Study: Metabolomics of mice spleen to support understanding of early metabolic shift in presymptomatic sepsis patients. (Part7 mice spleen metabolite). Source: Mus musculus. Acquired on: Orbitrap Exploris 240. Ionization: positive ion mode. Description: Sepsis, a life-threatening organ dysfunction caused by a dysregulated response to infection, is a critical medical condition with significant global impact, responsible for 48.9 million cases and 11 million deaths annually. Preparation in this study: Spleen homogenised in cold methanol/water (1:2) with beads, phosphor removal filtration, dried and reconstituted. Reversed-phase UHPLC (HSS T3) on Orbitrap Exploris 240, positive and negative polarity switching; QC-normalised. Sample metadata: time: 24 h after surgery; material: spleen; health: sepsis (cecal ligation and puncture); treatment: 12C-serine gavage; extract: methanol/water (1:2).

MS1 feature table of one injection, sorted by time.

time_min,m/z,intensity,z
4.92,222.656,9.1e5,-
4.92,237.090,6.4e5,-
4.92,639.358,5.4e5,-
4.92,415.197,3.8e5,-
4.92,404.175,3.5e5,-
4.92,507.286,3.3e5,3
4.94,489.249,2.6e6,2
4.94,234.650,2.0e6,2
4.94,317.218,1.9e6,1
4.94,468.293,1.4e6,-
4.94,545.297,1.1e6,3
4.94,476.278,5.4e5,2
4.94,767.211,4.8e5,-
4.94,113.035,4.8e5,-
4.94,251.064,4.7e5,-
4.94,614.172,4.5e5,-
4.94,285.580,3.8e5,-
4.94,733.108,3.6e5,3
4.94,305.687,3.6e5,-
4.94,272.682,3.5e5,-
4.94,248.666,3.0e5,-
4.95,206.139,2.1e6,2
4.95,197.626,1.7e6,-
4.95,604.318,1.4e6,-
4.95,318.631,9.3e5,-
4.95,356.745,8.2e5,2
4.95,283.158,7.9e5,1
4.95,427.278,7.4e5,3
4.95,316.234,6.4e5,-
4.95,613.971,5.2e5,-
4.95,129.102,4.9e5,-
4.95,302.244,4.6e5,-
4.95,302.662,4.3e5,2
4.95,767.465,3.4e5,-
4.95,613.770,3.4e5,-
4.95,614.372,3.1e5,-
4.95,153.066,3.0e5,-
4.96,260.635,1.5e6,-
4.96,640.414,1.2e6,2
4.96,432.220,1.0e6,-
4.96,518.282,5.9e5,-
4.96,520.263,5.7e5,-
4.96,776.214,5.1e5,2
4.96,621.575,4.6e5,-
4.96,620.973,4.3e5,-
4.96,775.963,3.4e5,2
4.97,422.240,1.2e6,-
4.97,274.140,9.3e5,-
4.97,621.173,5.9e5,-
4.97,621.373,4.4e5,-
4.97,301.150,3.3e5,-
4.97,493.293,2.8e5,-
4.98,176.092,1.8e6,-
4.98,384.704,1.0e6,-
4.98,482.236,9.5e5,-
4.98,483.266,8.9e5,-
4.98,231.134,6.2e5,-
4.98,607.653,5.7e5,-
4.98,301.133,5.7e5,1
4.98,144.066,5.0e5,-
4.98,724.394,4.7e5,2
4.98,427.232,3.0e5,-
4.98,374.240,2.9e5,-
4.99,725.946,1.6e6,2
4.99,480.293,1.3e6,1
4.99,359.241,7.8e5,-
4.99,852.961,6.5e5,2
4.99,368.229,6.4e5,-
4.99,357.225,4.6e5,-
4.99,426.984,4.5e5,-
4.99,486.286,4.0e5,-
5.00,397.220,1.5e6,-
5.00,291.119,1.1e6,-
5.00,222.112,9.7e5,-
5.00,136.076,8.6e5,-
5.00,225.121,8.4e5,-
5.00,260.160,7.4e5,-
5.00,273.108,7.3e5,-
5.00,261.084,5.4e5,-
5.00,315.166,5.1e5,-
5.00,248.653,3.7e5,-
5.00,439.230,2.8e5,-
5.01,635.180,9.9e5,1
5.01,126.066,8.8e5,-
5.01,793.723,6.2e5,2
5.01,389.251,6.1e5,-
5.01,733.101,5.5e5,3
5.01,402.246,4.8e5,-
5.01,338.182,4.7e5,-
5.01,193.064,4.7e5,-
5.01,733.269,4.6e5,-
5.01,336.096,4.4e5,-
5.01,344.089,4.3e5,-
5.01,529.651,4.2e5,3
5.01,320.182,3.9e5,-
5.01,628.803,3.2e5,-
5.01,879.922,2.9e5,-
5.01,628.661,2.9e5,-
5.01,733.603,2.9e5,-
5.01,879.720,2.6e5,-
5.02,247.111,2.6e6,1
5.02,157.097,1.8e6,-
5.02,635.380,1.6e6,-
5.02,635.581,1.3e6,-
5.02,793.973,1.0e6,2
5.02,635.782,7.9e5,-
5.02,147.076,5.8e5,-
5.02,70.065,4.8e5,-
5.02,529.818,4.7e5,-
5.02,635.982,4.6e5,-
5.02,284.101,4.4e5,-
5.02,638.183,3.8e5,-
5.02,628.516,2.9e5,-
5.02,440.938,2.6e5,3
5.03,441.209,1.5e6,1
5.03,436.272,1.1e6,-
5.03,359.265,8.5e5,-
5.03,340.198,6.4e5,-
5.03,317.218,3.6e5,-
5.05,514.226,1.2e6,-
5.05,347.229,7.7e5,-
5.05,359.241,6.5e5,-
5.05,459.293,5.6e5,-
5.05,370.209,5.5e5,-
5.05,437.251,5.2e5,-
5.05,471.220,4.9e5,-
5.05,711.920,4.2e5,-
5.05,745.454,4.0e5,2
5.05,383.204,4.0e5,-
5.06,262.165,1.9e6,1
5.06,529.225,1.4e6,-
5.06,187.108,8.0e5,-
5.06,659.378,6.4e5,2
5.06,596.564,5.2e5,-
5.06,369.013,4.8e5,-
5.06,138.043,3.9e5,-
5.06,596.765,3.8e5,-
5.06,745.705,3.8e5,-
5.06,398.203,3.5e5,-
5.06,596.364,3.3e5,-
5.07,412.248,1.5e6,2
5.07,258.145,1.4e6,1
5.07,310.176,1.2e6,1
5.07,540.848,1.2e6,2
5.07,307.044,1.1e6,1
5.07,638.410,8.4e5,-
5.07,416.287,5.2e5,-
5.07,388.255,4.5e5,-
5.07,332.193,3.2e5,-
5.07,301.151,3.1e5,-
5.07,402.307,2.9e5,-
5.07,526.225,2.9e5,-
5.07,323.133,2.7e5,-
5.07,264.101,2.7e5,-
5.08,201.123,2.5e6,-
5.08,217.118,1.6e6,-
5.08,587.351,6.5e5,2
5.08,417.246,6.5e5,1
5.08,544.382,5.8e5,-
5.08,437.267,5.7e5,-
5.08,492.334,5.4e5,2
5.08,359.193,3.3e5,-
5.08,754.707,3.2e5,-
5.09,437.772,1.9e6,2
5.09,345.225,1.7e6,1
5.09,274.176,1.7e6,1
5.09,391.719,7.5e5,-
5.09,272.694,6.9e5,-
5.09,307.122,6.3e5,-
5.09,199.144,5.3e5,-
5.09,603.967,4.3e5,-
5.09,603.766,4.3e5,-
5.09,603.566,3.9e5,-
5.09,245.100,3.7e5,-
5.09,754.456,3.7e5,2
5.09,654.034,2.8e5,3
5.09,501.266,2.7e5,-
5.10,314.091,2.0e6,2
5.10,402.271,1.3e6,1
5.10,630.998,8.5e5,3
5.10,223.118,8.2e5,1
5.10,333.156,7.3e5,-
5.10,627.175,6.5e5,1
5.10,239.648,3.8e5,-
5.10,358.172,3.4e5,-
5.11,269.113,1.3e6,-
5.11,359.265,9.3e5,-
5.11,529.273,7.0e5,-
5.11,303.166,6.9e5,-
5.11,374.240,3.9e5,-
5.11,454.242,3.8e5,-
5.11,446.237,3.8e5,-
5.12,306.081,1.4e6,-
5.12,488.235,1.3e6,1
5.12,331.234,1.2e6,1
5.12,326.182,1.0e6,-
5.12,418.231,7.3e5,2
5.12,276.138,5.1e5,-
5.12,494.297,4.9e5,3
5.12,331.198,4.0e5,-
5.12,322.055,2.8e5,-
5.13,332.182,2.4e6,1
5.13,361.245,2.3e6,1
5.13,225.121,1.3e6,-
5.13,772.466,9.3e5,-
5.13,271.075,8.1e5,1
5.13,617.773,6.8e5,1
5.13,726.927,6.7e5,2
5.13,546.806,5.4e5,2
5.13,556.236,5.1e5,-
5.13,401.215,4.3e5,-
5.13,430.228,3.9e5,-
5.13,303.064,3.0e5,-
5.13,442.277,2.9e5,-
5.14,484.954,2.0e6,3
5.14,488.972,1.4e6,3
5.14,617.974,1.0e6,-
5.14,772.215,9.7e5,2
5.14,618.175,9.4e5,-
5.14,207.080,8.1e5,-
5.14,618.375,7.0e5,-
5.14,732.954,5.9e5,2
5.14,342.166,5.7e5,-
5.14,340.719,5.4e5,-
5.14,507.979,5.2e5,3
5.14,771.965,5.2e5,1
5.14,440.262,4.1e5,-
5.14,429.248,4.1e5,2
5.14,601.828,3.9e5,2
5.14,364.873,3.6e5,3
5.14,618.575,2.8e5,-
5.14,286.176,2.7e5,-
5.16,387.272,2.1e6,1
5.16,151.096,2.1e6,-
5.16,241.118,1.5e6,-
5.16,240.134,1.1e6,-
5.16,268.127,1.0e6,-
5.16,239.103,8.9e5,-
5.16,444.779,8.1e5,2
5.16,89.060,7.3e5,-
5.16,147.076,6.4e5,-
5.16,229.118,5.8e5,-
5.16,261.144,4.7e5,-
5.16,258.174,4.5e5,-
5.16,388.255,4.1e5,-
5.16,263.103,2.9e5,-
5.17,258.145,1.2e6,-
5.17,296.124,9.1e5,1
5.17,245.113,4.8e5,-
5.17,451.925,3.5e5,3
5.17,368.229,3.0e5,-
5.18,259.129,1.1e6,-
5.18,666.386,9.1e5,2
5.18,444.593,4.8e5,-
5.18,381.213,4.5e5,1
5.18,455.225,3.8e5,-
5.18,498.231,3.7e5,-
5.18,357.250,3.4e5,-
5.18,677.383,2.8e5,2
5.19,550.223,2.5e6,-
5.19,187.108,1.7e6,1
5.19,467.225,1.5e6,1
5.19,551.303,1.4e6,-
5.19,544.255,1.3e6,-
5.19,90.055,1.2e6,-
5.19,114.055,7.3e5,-
5.19,567.101,5.3e5,-
5.19,177.087,5.2e5,-
5.19,138.043,5.0e5,-
5.19,203.103,4.8e5,-
5.19,314.111,4.8e5,-
5.19,619.354,3.5e5,2
5.19,403.230,3.2e5,-
5.19,490.287,2.7e5,-
5.20,253.118,1.6e6,1
5.20,573.648,1.4e6,3
5.20,291.049,9.9e5,1
5.20,243.183,4.7e5,-
5.20,604.350,4.3e5,2
5.20,359.204,4.2e5,-
5.20,537.278,4.2e5,-
5.20,345.213,3.6e5,-
5.20,430.488,3.4e5,-
5.20,485.359,3.0e5,-
5.20,215.103,2.8e5,-
5.20,430.738,2.6e5,-
5.21,302.195,1.3e6,-
5.21,603.383,7.4e5,-
5.21,159.028,4.1e5,-
5.21,99.044,2.9e5,-
5.22,527.980,1.3e6,3
5.22,262.645,5.8e5,-
5.22,362.086,5.1e5,-
5.22,359.240,5.1e5,-
5.22,524.283,4.3e5,-
5.22,244.191,4.2e5,-
5.22,328.696,3.7e5,-
5.22,359.192,3.3e5,-
5.23,310.140,1.8e6,-
5.23,441.209,1.2e6,-
5.23,208.133,1.0e6,1
5.23,290.135,4.5e5,-
5.23,431.214,4.2e5,2
5.23,272.124,4.1e5,-
5.23,791.466,3.2e5,2
5.24,377.240,2.6e6,-
5.24,211.105,1.7e6,-
5.24,345.250,5.4e5,-
5.24,478.251,5.4e5,-
5.24,389.251,5.3e5,-
5.24,513.964,4.9e5,3
5.24,357.250,4.6e5,-
5.24,289.048,3.4e5,-
5.25,557.183,1.4e6,-
5.25,365.218,1.2e6,-
5.25,375.260,9.4e5,1
5.25,429.188,6.5e5,1
5.25,354.214,6.2e5,-
5.25,385.238,5.3e5,2
5.25,451.229,4.0e5,-
5.25,317.182,3.9e5,-
5.25,135.030,3.9e5,-
5.25,511.957,3.6e5,3
5.25,308.213,3.0e5,-
5.25,629.325,3.0e5,-
5.25,372.671,2.8e5,-
5.25,239.648,2.7e5,-
5.27,290.086,2.5e6,1
5.27,535.201,2.2e6,1
5.27,283.129,1.7e6,1
5.27,302.182,1.5e6,-
5.27,335.151,1.5e6,2
5.27,324.192,1.4e6,-
5.27,395.229,8.1e5,1
5.27,407.250,6.9e5,-
5.27,153.054,6.7e5,-
5.27,669.295,6.3e5,-
5.27,430.314,6.2e5,-
5.27,306.060,5.7e5,-
5.27,153.041,5.4e5,-
5.27,345.213,4.4e5,-
5.28,260.160,1.8e6,-
5.28,120.066,1.7e6,-
5.28,447.270,1.3e6,2
5.28,241.116,1.2e6,-
5.28,288.155,1.1e6,-
5.28,437.261,8.0e5,-
5.28,201.123,6.9e5,-
5.28,215.660,5.9e5,2
5.28,171.113,5.4e5,-
5.28,357.213,4.8e5,-
5.28,709.622,4.7e5,-
5.28,709.822,4.5e5,-
5.28,282.142,3.7e5,-
5.29,364.743,1.9e6,2
5.29,359.240,9.8e5,1
5.29,327.190,4.7e5,-
5.29,279.690,3.6e5,-
5.29,237.090,3.2e5,-
5.29,571.320,3.0e5,-
5.29,482.708,2.8e5,-
5.30,260.197,1.8e6,-
5.30,333.192,1.3e6,1
5.30,120.081,3.3e5,-
5.30,342.156,2.9e5,-
5.31,229.663,9.3e5,-
5.31,235.111,8.8e5,-
5.31,346.197,8.4e5,-
5.31,661.316,6.9e5,-
5.31,414.271,6.3e5,-
5.31,469.965,5.4e5,3
5.31,483.286,4.7e5,-
5.31,746.395,3.8e5,-
5.31,387.272,3.7e5,-
5.31,73.084,3.5e5,-
5.31,704.444,2.6e5,2
5.32,239.137,2.1e6,-
5.32,320.175,1.8e6,-
5.32,455.284,8.2e5,-
5.32,367.884,6.9e5,3
5.32,331.234,6.1e5,-
5.32,361.245,5.0e5,-
5.32,218.152,4.6e5,-
5.32,317.079,3.9e5,-
5.32,402.246,3.4e5,-
5.32,444.780,3.3e5,-
5.32,199.144,3.2e5,-
5.33,724.030,1.2e6,-
5.33,723.829,1.1e6,-
5.33,118.086,1.0e6,-
5.33,192.138,8.9e5,1
5.33,724.231,8.0e5,-
5.33,375.239,7.2e5,-
5.33,723.628,5.8e5,-
5.33,724.432,5.4e5,-
5.33,749.434,4.6e5,-
5.33,749.634,4.4e5,-
5.33,904.786,3.2e5,-
5.33,749.834,3.2e5,-
5.33,603.359,2.8e5,-
